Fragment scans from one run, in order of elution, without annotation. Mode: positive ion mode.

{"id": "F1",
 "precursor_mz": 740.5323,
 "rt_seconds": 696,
 "mz_values": [86.1025,117.0940,118.0892,132.1051,175.1356,342.2203,371.2432,380.2456,389.2468,438.2872,447.2888,460.2960,467.3121,496.3316,505.3343,518.3432,547.3781,665.4507,700.7186,706.1522,720.8237,721.1599,721.4958,721.8348,722.5023,724.4828,737.2303,737.5023],
 "intensity_values": [12.5,18.9,24.7,27.8,12.0,18.8,19.7,15.5,13.4,13.6,11.9,16.1,17.1,15.3,21.0,13.4,15.9,12.5,12.0,21.7,98.4,100.0,59.1,17.7,13.5,13.7,21.1,40.7]}

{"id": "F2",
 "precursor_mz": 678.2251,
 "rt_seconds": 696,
 "mz_values": [176.0672,410.2654,417.2679,439.2821,591.3929,612.4111,613.9022,674.6912,674.9459,675.2012],
 "intensity_values": [33.1,44.0,30.9,47.3,28.0,28.7,37.5,100.0,98.6,84.7]}

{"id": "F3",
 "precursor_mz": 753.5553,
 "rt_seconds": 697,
 "mz_values": [186.1276,361.2223,371.2366,389.2513,409.2658,419.2606,438.2917,447.2866,467.3046,477.3015,482.3131,496.3320,505.3336,511.3323,540.8632,621.4178,651.4269,706.1493,706.4825,706.8197,707.1544,707.4866,737.4944,750.1734,750.5131,750.7515,751.0022,751.2482],
 "intensity_values": [17.4,16.4,15.0,33.4,20.8,16.7,17.6,22.4,15.8,14.4,17.0,15.9,16.6,16.6,14.7,16.7,17.2,100.0,82.7,90.9,41.2,26.0,21.2,18.1,36.1,16.3,16.7,15.8]}

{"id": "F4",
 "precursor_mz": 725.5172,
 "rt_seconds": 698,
 "mz_values": [467.3103,706.1497,706.4850,706.8204,707.1536,707.4881,721.4976,721.8287,721.9806,722.1643,722.2308,722.4871,722.7213,722.9879],
 "intensity_values": [3.9,89.9,100.0,63.4,35.7,9.1,8.1,25.0,5.4,17.1,8.2,10.1,4.5,3.3]}

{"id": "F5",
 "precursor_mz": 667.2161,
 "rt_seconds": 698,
 "mz_values": [226.9502,359.2159,380.2516,409.2617,440.9594,447.2902,467.8114,511.3331,652.6738,653.1876,663.4417,663.6899,663.9422,664.1918,664.4352],
 "intensity_values": [20.5,11.3,14.4,12.3,10.7,10.1,13.3,13.3,12.9,11.2,20.9,46.3,100.0,61.5,50.2]}

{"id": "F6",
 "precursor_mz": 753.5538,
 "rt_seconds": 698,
 "mz_values": [117.0937,157.1284,366.2287,380.2482,395.2498,395.7500,409.2610,424.2702,438.2840,453.7944,467.3125,482.3092,482.8213,496.3287,505.3355,511.3380,511.8357,540.3574,554.3751,706.1494,706.4910,706.8206,707.1408,737.5096,750.1573,750.2701,750.5061,750.7564],
 "intensity_values": [21.1,20.0,16.8,19.2,18.6,17.0,17.6,39.8,23.5,18.2,36.7,28.7,19.9,17.9,22.4,17.4,18.2,17.9,16.7,56.8,100.0,82.4,17.1,21.8,18.1,21.1,37.9,19.3]}

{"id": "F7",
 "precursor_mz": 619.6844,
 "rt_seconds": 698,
 "mz_values": [477.9904,617.3886,617.4239],
 "intensity_values": [47.0,50.0,100.0]}

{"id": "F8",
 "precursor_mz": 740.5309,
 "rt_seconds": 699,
 "mz_values": [117.0943,175.1378,313.1992,375.2367,380.7486,402.2617,409.2705,409.7727,431.2779,438.7893,447.2878,460.3059,467.3101,489.8205,491.3211,496.3261,518.3460,563.3723,706.4790,720.8197,721.1608,721.4999,723.4900,736.7386,736.9991,737.2386,737.5026,738.5047],
 "intensity_values": [57.5,32.3,35.0,36.7,47.7,47.3,89.6,33.5,49.8,38.3,41.3,69.2,44.0,33.5,36.5,56.0,39.6,36.7,39.2,43.3,100.0,61.0,40.0,65.8,60.8,74.0,85.8,32.7]}

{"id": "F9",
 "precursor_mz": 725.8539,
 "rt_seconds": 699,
 "mz_values": [117.0934,226.9519,438.2885,467.3117,505.3316,525.8626,679.4620,706.1506,706.4836,706.8219,707.1544,707.4894,711.4775,722.1636,722.2332,722.4828,722.7331],
 "intensity_values": [4.0,5.3,4.2,3.8,4.6,3.5,3.1,100.0,95.1,65.4,32.3,11.1,4.1,8.5,8.7,7.5,4.3]}

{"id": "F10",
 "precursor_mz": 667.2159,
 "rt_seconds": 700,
 "mz_values": [158.9686,226.9527,337.2084,409.2670,446.7866,447.2921,496.3219,504.3268,533.3470,569.3674,663.4409,663.6917,663.9373,664.1913,664.4385,664.9338,665.4325],
 "intensity_values": [42.1,51.4,25.6,24.4,27.0,29.5,26.4,30.9,24.2,25.0,43.5,74.4,100.0,47.8,82.6,28.9,38.5]}

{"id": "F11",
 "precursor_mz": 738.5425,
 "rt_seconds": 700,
 "mz_values": [226.9515,409.2760,431.2830,433.2766,438.2847,447.2951,460.3028,467.3083,467.8181,489.3258,496.3214,518.3423,525.8543,547.3630,554.3722,706.4868,706.8171,721.1588,735.5010,735.6659,735.7518,735.8405,736.1680,736.4930,736.7366,736.9909],
 "intensity_values": [13.5,33.5,27.5,17.4,19.5,16.3,31.4,14.1,14.6,21.3,14.4,24.6,16.1,14.8,16.3,28.1,17.7,15.9,28.6,13.8,17.7,23.3,15.1,82.8,71.9,100.0]}

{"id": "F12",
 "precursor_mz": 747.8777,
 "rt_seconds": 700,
 "mz_values": [175.1329,380.7486,395.2565,424.2799,431.2833,438.2881,438.7894,453.2968,482.3175,489.3197,511.3325,706.1541,706.4846,706.8109,707.1586,721.8346,725.1523,725.4980,725.8328,726.1663,726.4998,726.8281,728.7419,728.9930,729.2537,745.4973,745.8304,746.1724],
 "intensity_values": [9.9,11.1,10.4,11.7,13.7,11.6,9.5,19.4,14.4,9.8,13.7,21.2,29.3,13.1,17.8,10.5,10.0,65.9,100.0,49.1,25.5,11.3,10.0,11.1,9.3,17.6,14.4,18.9]}

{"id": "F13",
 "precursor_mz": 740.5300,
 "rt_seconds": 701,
 "mz_values": [157.1057,157.1274,375.2359,402.2616,431.2826,433.2750,438.2914,447.2932,460.3019,467.3032,489.3218,496.3322,505.3354,525.3495,525.8525,547.3654,554.3776,563.3802,665.4428,679.4651,721.1497,721.4960,723.4868,736.7408,736.9949,737.2399,737.4976,738.4998],
 "intensity_values": [35.5,36.3,55.4,64.6,68.2,34.9,80.7,41.7,66.7,39.5,63.5,63.7,55.6,46.8,36.0,44.4,36.6,41.7,33.9,40.4,36.6,33.1,33.4,46.5,100.0,85.2,84.7,44.3]}

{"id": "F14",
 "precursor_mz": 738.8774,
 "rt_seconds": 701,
 "mz_values": [117.0960,380.2475,409.2695,431.2856,431.7873,438.2878,447.2918,460.3011,467.3088,489.3192,491.3234,496.3266,496.8357,518.3456,518.8439,525.3502,554.8712,665.4465,679.4585,721.1581,723.4970,735.4990,736.1685,736.4880,736.7391,736.8174,736.9878,737.2395],
 "intensity_values": [11.6,12.8,22.8,10.3,10.7,13.0,14.6,24.2,17.2,18.2,12.5,10.8,12.7,14.2,10.7,12.2,12.8,11.0,12.5,10.5,12.6,11.9,11.7,44.5,100.0,10.8,63.7,38.0]}

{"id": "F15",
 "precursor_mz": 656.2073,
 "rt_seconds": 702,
 "mz_values": [158.9683,170.0362,216.9194,226.9500,395.2525,405.2569,504.3392,641.4183,652.6816,652.9363,653.1991,653.4379,654.0857],
 "intensity_values": [20.2,17.0,17.2,16.6,23.1,14.9,16.1,19.7,100.0,37.4,47.8,25.9,18.0]}

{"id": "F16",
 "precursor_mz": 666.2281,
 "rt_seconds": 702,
 "mz_values": [133.0921,158.9671,226.9523,380.2454,555.3741,662.2447,663.1846,663.4370,663.6860,663.9419,664.1841,664.4341],
 "intensity_values": [20.1,27.8,35.1,17.9,18.3,21.7,31.5,100.0,73.6,81.5,28.5,65.0]}

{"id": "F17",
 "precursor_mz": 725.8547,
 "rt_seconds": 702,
 "mz_values": [117.0950,313.1990,380.2479,389.2457,409.2676,409.7704,438.2858,447.2945,467.3100,467.8131,496.3296,496.8371,505.3286,525.3508,563.3724,621.4182,679.4632,706.1503,706.4826,706.7322,706.8210,706.9852,707.1559,722.4936,722.7394],
 "intensity_values": [15.3,8.2,20.2,11.9,13.3,8.2,23.7,13.0,23.7,10.6,26.4,8.9,16.3,12.4,14.0,13.8,22.8,100.0,88.7,9.6,45.6,9.5,19.9,13.6,9.9]}

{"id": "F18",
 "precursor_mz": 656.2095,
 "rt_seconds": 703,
 "mz_values": [226.9617,389.2561,424.2758,482.3040,591.4031,652.6857,652.9335,653.1088,653.1869,653.4437,654.4580],
 "intensity_values": [22.3,25.6,29.0,23.7,28.1,100.0,90.0,28.7,87.2,61.3,27.6]}

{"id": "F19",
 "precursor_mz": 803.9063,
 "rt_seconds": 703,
 "mz_values": [157.1247,226.9519,409.2610,642.4188,706.1453,706.4728,725.4974,725.8275,726.1542,740.1707,740.5053,740.8450,741.1684,754.8573,755.1811,755.5244,800.8348],
 "intensity_values": [34.4,50.4,30.0,31.1,35.6,48.5,100.0,49.6,28.5,60.8,99.7,55.9,36.3,40.4,71.1,40.0,32.6]}

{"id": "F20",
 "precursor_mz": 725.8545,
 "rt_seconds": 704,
 "mz_values": [117.0954,313.1980,351.2258,380.2481,389.2511,409.2672,409.7687,438.2906,438.7934,447.2881,467.3064,467.8097,496.3294,496.8320,505.3345,525.3493,525.8515,554.3676,554.8771,563.3781,621.4143,641.4317,679.4625,706.1522,706.4814,706.8148,707.1594],
 "intensity_values": [25.6,19.0,20.6,34.2,22.4,61.2,22.8,42.6,30.8,37.5,50.4,37.0,51.6,29.3,37.7,33.1,24.2,24.9,19.1,30.3,26.1,18.4,33.0,82.8,100.0,68.3,26.9]}

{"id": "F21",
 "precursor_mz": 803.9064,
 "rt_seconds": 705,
 "mz_values": [117.0941,158.0964,187.1171,468.2983,584.3883,725.4988,725.8394,740.1763,740.5047,740.8403,741.1764,754.8472,755.1957,756.1670,789.2108],
 "intensity_values": [33.8,24.7,21.1,33.5,21.3,68.7,34.4,46.3,100.0,56.8,26.9,25.5,47.9,21.3,33.8]}

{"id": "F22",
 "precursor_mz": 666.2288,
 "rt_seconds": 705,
 "mz_values": [90.9805,158.9646,226.9510,410.2583,417.2631,424.2794,425.2704,460.2975,475.3015,503.3311,525.3462,548.3556,569.8788,583.4081,663.2001,663.4400,663.6897,663.9384,664.4431],
 "intensity_values": [15.1,29.8,24.0,20.7,23.3,14.7,24.2,14.9,19.8,15.3,16.9,17.8,16.1,19.6,17.4,100.0,19.2,17.8,35.9]}

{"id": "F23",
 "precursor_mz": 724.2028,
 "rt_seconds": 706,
 "mz_values": [117.0935,186.1261,380.2447,389.2513,409.2681,409.7689,438.2874,438.7896,447.2903,467.3109,467.8087,496.3304,496.8351,505.3333,525.3510,554.3695,563.3774,583.3942,621.4161,679.4610,680.4570,706.1546,706.4814,720.8293,721.1631,721.4943,721.8295],
 "intensity_values": [37.1,24.0,45.3,38.8,67.7,47.3,100.0,43.2,72.8,86.1,37.2,77.7,33.5,30.3,53.5,40.8,31.3,26.5,48.3,68.4,28.1,44.6,61.9,49.2,92.2,69.3,30.6]}

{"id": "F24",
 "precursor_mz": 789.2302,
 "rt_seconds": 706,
 "mz_values": [117.0953,170.0306,226.9531,321.2023,388.2418,417.2676,438.2957,504.3388,504.8290,505.3297,725.4908,725.7282,725.8386,726.1675,726.4853,740.1754,740.5078,740.8383,769.5149,769.8719,785.5468,786.2116,787.2831],
 "intensity_values": [17.7,15.2,24.0,15.0,15.2,13.8,18.4,15.4,14.8,21.6,47.2,14.3,46.0,51.6,19.6,55.5,100.0,46.8,15.9,13.8,15.0,15.0,19.3]}

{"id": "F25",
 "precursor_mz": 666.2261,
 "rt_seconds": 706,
 "mz_values": [89.0655,157.1213,226.9530,424.2721,431.2757,453.2981,489.3233,496.3239,505.3337,525.3550,663.1180,663.4323,663.9357,664.1902,664.4327],
 "intensity_values": [28.5,29.2,85.2,32.5,28.9,39.7,29.6,40.8,39.7,33.9,44.8,100.0,33.6,32.5,63.5]}

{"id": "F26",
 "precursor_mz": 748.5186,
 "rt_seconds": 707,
 "mz_values": [725.4976,725.8307,726.1666,726.4999,726.8330,727.1651,745.5045,745.8280,746.1724],
 "intensity_values": [99.2,100.0,80.2,36.7,14.3,6.7,3.2,5.1,3.4]}

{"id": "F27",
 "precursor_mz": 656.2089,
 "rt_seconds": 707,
 "mz_values": [218.9218,226.9551,453.2948,519.3249,533.3466,569.9029,591.8842,620.4124,652.6807,653.7809,654.4388],
 "intensity_values": [58.1,56.8,62.8,64.9,53.4,53.4,54.7,62.8,100.0,64.2,56.8]}

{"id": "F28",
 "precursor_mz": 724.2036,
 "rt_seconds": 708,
 "mz_values": [117.0931,157.1081,380.2472,380.7498,389.2504,409.2692,409.7699,438.2902,438.7907,447.2908,467.3091,467.8116,496.3299,496.8336,505.3328,525.3506,526.3522,554.3695,563.3756,583.3946,621.4197,679.4628,721.1636,721.4922],
 "intensity_values": [38.7,35.7,61.9,37.4,61.9,92.7,42.7,100.0,50.0,86.5,87.6,61.3,95.0,59.5,61.3,72.1,34.3,52.7,63.7,36.5,70.9,67.0,71.8,47.9]}

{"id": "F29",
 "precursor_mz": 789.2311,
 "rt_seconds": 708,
 "mz_values": [99.0855,117.0935,226.9578,388.2399,417.7687,438.2949,460.3162,504.3159,504.8366,533.8464,554.3784,569.3826,714.9816,725.4977,725.8309,726.1564,726.5096,740.1748,740.5116,740.8420,741.1763,753.5161,768.5129,769.5272,781.5212,785.5380,786.2130,787.5218],
 "intensity_values": [21.3,22.5,28.0,21.5,20.0,37.2,21.5,21.7,19.3,21.5,23.7,23.9,18.8,87.9,82.9,30.7,21.0,75.4,73.0,100.0,49.0,23.4,23.4,19.1,20.5,18.8,29.7,23.9]}

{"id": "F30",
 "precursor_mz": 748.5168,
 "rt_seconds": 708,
 "mz_values": [725.4986,725.8308,726.1650,726.5001,726.8322,727.1707,727.5015],
 "intensity_values": [100.0,95.8,77.3,36.0,16.2,6.1,3.0]}

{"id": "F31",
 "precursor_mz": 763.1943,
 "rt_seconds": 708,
 "mz_values": [132.1053,706.4885,725.8361,726.4956,740.0856,740.1723,740.3814,740.5082,740.8417,741.1763,741.5040,741.8340,759.5128,759.8533,760.1924,760.5212],
 "intensity_values": [8.8,3.5,7.9,3.3,4.2,87.0,3.6,100.0,61.6,34.0,9.8,4.1,10.5,17.2,6.4,6.4]}

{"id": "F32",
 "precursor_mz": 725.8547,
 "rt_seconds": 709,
 "mz_values": [117.0943,175.1354,380.2476,389.2513,409.2686,438.2890,438.7889,447.2900,467.3073,467.8122,496.3309,496.8334,505.3353,525.3511,554.3707,563.3746,621.4160,679.4547],
 "intensity_values": [39.8,54.4,70.5,57.1,88.1,97.7,41.7,68.4,100.0,39.6,91.0,48.9,55.1,63.9,40.8,48.3,53.1,74.0]}

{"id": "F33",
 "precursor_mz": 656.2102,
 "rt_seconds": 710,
 "mz_values": [81.0347,157.1276,186.1306,216.9242,226.9518,395.2509,511.8419,525.3474,621.4047,635.4164],
 "intensity_values": [67.8,56.6,56.6,59.9,81.6,66.5,100.0,57.9,50.7,63.2]}

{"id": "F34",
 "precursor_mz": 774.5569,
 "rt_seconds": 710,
 "mz_values": [117.0936,453.2997,467.3031,467.8082,482.3087,489.8405,496.3193,535.3425,725.4973,725.8325,726.1664,726.5051,726.8360,737.5152,754.8619,755.1729,755.5272,771.5384,771.8625,772.5331,773.0025],
 "intensity_values": [8.8,12.6,13.0,8.2,12.8,8.2,9.6,8.5,94.0,100.0,88.5,28.3,13.6,11.5,20.3,13.5,12.2,11.0,18.8,15.1,8.3]}

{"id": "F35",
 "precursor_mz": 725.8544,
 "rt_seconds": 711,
 "mz_values": [117.0938,351.2269,380.2497,409.2702,438.2864,438.7873,447.2960,467.3075,467.8129,496.3307,496.8329,505.3361,525.3522,554.3737,563.3766,621.4188,679.4588],
 "intensity_values": [42.2,42.9,68.3,82.0,94.7,40.5,65.3,100.0,44.5,75.1,53.2,55.8,66.4,50.2,43.9,50.1,63.4]}

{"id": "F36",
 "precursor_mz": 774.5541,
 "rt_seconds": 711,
 "mz_values": [157.1207,331.2160,409.2731,419.2689,424.2759,438.7938,453.2946,467.3156,563.3744,569.3696,725.4941,725.8340,726.1652,726.5020,726.8420,737.4909,754.2711,754.8400,755.8427,767.5085,768.5157,772.0296,772.5288],
 "intensity_values": [8.9,8.4,8.0,11.7,16.6,17.1,9.0,7.8,8.4,7.8,51.7,100.0,96.1,57.7,13.8,9.6,7.8,11.5,8.2,8.8,7.9,12.0,11.9]}

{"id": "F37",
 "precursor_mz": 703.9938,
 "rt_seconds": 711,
 "mz_values": [99.0839,117.0932,226.9545,389.2485,562.3607,667.2021,667.4431,667.6990,689.2117,700.4609,700.9660,701.4639,702.4808],
 "intensity_values": [28.3,37.2,40.2,22.1,24.8,24.0,29.4,32.3,32.9,60.4,27.5,46.1,100.0]}

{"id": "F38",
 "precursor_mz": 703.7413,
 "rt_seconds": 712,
 "mz_values": [158.9658,226.9523,410.2580,432.2732,628.4163,689.2076,689.4666,692.4598,700.2114,700.4716,700.7194,700.9958,701.2233,701.4670],
 "intensity_values": [48.1,100.0,49.2,61.1,47.0,48.6,50.8,48.6,56.7,97.9,70.3,64.3,42.7,71.3]}

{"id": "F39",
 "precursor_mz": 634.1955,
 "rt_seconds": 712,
 "mz_values": [90.9787,158.9688,226.9543,630.6857,631.4423,632.4194],
 "intensity_values": [59.7,77.0,100.0,64.8,65.3,43.3]}

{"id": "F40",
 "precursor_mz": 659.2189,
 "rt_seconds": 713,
 "mz_values": [655.9375,656.1875,656.4400,656.6909,656.9398,657.1962,657.4512],
 "intensity_values": [54.8,100.0,77.2,33.8,20.8,8.2,3.1]}

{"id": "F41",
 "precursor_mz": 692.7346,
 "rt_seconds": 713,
 "mz_values": [158.9640,226.9540,483.3057,655.9445,656.1833,677.9533,678.2039,678.4509,681.4223,688.9628,689.2106,689.4619,689.7119],
 "intensity_values": [11.1,11.7,10.1,12.8,19.4,27.3,20.6,16.0,10.5,16.1,100.0,68.4,53.2]}

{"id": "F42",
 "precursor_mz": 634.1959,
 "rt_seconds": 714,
 "mz_values": [133.0880,158.9666,226.9503,630.9191,631.4276,632.4292],
 "intensity_values": [30.2,82.8,100.0,23.2,28.3,21.3]}

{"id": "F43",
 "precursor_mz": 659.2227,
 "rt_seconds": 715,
 "mz_values": [655.9357,656.1898,656.4390,656.6885,656.9417,657.1924,657.4394],
 "intensity_values": [47.1,100.0,75.6,35.8,24.4,6.6,6.6]}

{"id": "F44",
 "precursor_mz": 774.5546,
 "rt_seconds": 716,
 "mz_values": [99.0841,117.0937,226.9482,395.2531,409.2635,419.2632,424.2751,438.2888,453.2848,467.3129,482.3170,489.3245,496.3286,511.3292,525.3421,540.3557,569.3752,679.4586,725.5005,725.8334,726.1647,726.4973,726.8383,737.4982,767.5070,772.5181,772.7866,773.0008],
 "intensity_values": [11.2,13.9,10.7,17.2,14.2,12.0,13.8,15.2,10.7,13.7,21.1,11.4,14.7,18.3,10.3,12.4,13.3,12.0,43.8,100.0,70.8,32.5,16.2,11.4,16.4,12.7,12.8,13.9]}

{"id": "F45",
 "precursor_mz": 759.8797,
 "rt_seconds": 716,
 "mz_values": [132.1030,175.1391,226.9554,389.2540,409.2739,438.2807,460.2965,489.3187,518.8502,525.3533,547.3670,554.3598,563.3768,679.4578,692.9687,703.9710,725.4926,737.4890,740.1704,740.5026,740.8382,741.1749,741.5040,757.5193],
 "intensity_values": [26.4,17.9,23.6,20.3,40.1,29.0,21.9,35.9,18.6,20.1,18.9,24.1,33.0,20.1,19.6,21.0,22.4,21.5,100.0,67.9,80.0,43.7,35.4,23.4]}

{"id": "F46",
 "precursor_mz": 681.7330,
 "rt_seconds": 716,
 "mz_values": [226.9516,665.9674,666.4650,666.9512,667.1760,667.2058,667.4539,667.6906,677.9409,678.1222,678.2036,678.4549,678.7039,678.9627,679.1934,679.4521],
 "intensity_values": [12.0,10.9,10.8,29.4,13.4,16.3,16.4,11.3,21.5,22.5,82.3,100.0,48.7,34.6,13.7,43.9]}

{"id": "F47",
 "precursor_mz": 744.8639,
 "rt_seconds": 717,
 "mz_values": [725.4973,725.8281,725.9918,726.1679,726.5012,726.8349,727.1741,740.8389,741.1797,741.5131,741.8409,743.0070,743.2534],
 "intensity_values": [100.0,94.4,5.5,57.4,32.8,10.2,4.0,4.5,22.8,8.5,6.0,5.3,7.8]}

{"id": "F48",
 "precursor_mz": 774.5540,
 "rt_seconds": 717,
 "mz_values": [117.0959,157.1285,208.1373,226.9525,395.2491,424.2756,438.2909,453.2957,460.3006,467.3040,467.8075,482.3115,511.3303,598.4020,679.4515,709.4720,725.4919,725.8337,726.1658,726.4989,759.8597],
 "intensity_values": [28.1,22.0,23.1,28.4,25.3,27.6,26.5,32.2,18.2,22.8,27.6,24.1,24.5,17.2,20.2,17.2,80.3,100.0,68.9,36.7,34.7]}

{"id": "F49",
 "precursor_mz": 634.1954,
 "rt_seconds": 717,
 "mz_values": [158.9670,226.9522,298.9717,631.4435],
 "intensity_values": [32.6,100.0,33.7,32.2]}

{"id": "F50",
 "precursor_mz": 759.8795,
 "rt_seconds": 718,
 "mz_values": [117.0933,157.1252,179.1186,186.1256,226.9521,313.2013,402.2581,447.2948,467.3091,467.8152,489.3208,496.3343,496.8262,547.3593,554.8788,563.3677,634.4359,719.9953,723.4686,740.1749,740.2462,740.5112,740.8407,744.8475],
 "intensity_values": [17.4,18.6,17.4,22.1,28.9,16.5,17.4,28.9,21.5,19.8,22.7,41.5,25.0,20.3,23.8,28.1,16.9,24.2,20.0,100.0,17.6,58.9,49.0,32.2]}

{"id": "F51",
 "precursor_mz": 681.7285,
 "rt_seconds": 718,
 "mz_values": [158.9679,170.0307,243.9463,409.2657,504.3427,526.3378,599.3973,645.4399,656.9400,666.9488,667.1926,667.4400,678.1963,678.4518,678.6951,678.9650,679.2093,679.4598],
 "intensity_values": [14.9,15.6,13.7,13.1,13.6,13.6,14.8,16.8,15.8,19.8,20.6,16.8,47.6,100.0,37.6,19.4,23.0,51.4]}

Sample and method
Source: Mus musculus
Acquired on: impact
Preparation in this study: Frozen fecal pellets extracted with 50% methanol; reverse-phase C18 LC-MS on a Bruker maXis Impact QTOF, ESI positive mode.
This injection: latitude and longitude as deposited: 32.84 N, 117.26 W; treatment: uninfected control; health: healthy; method: LC-MS C18 positive ESI, maXis Impact; infection phase: post; time: day 10 post-infection; material: feces; extract: 50% methanol
Accession: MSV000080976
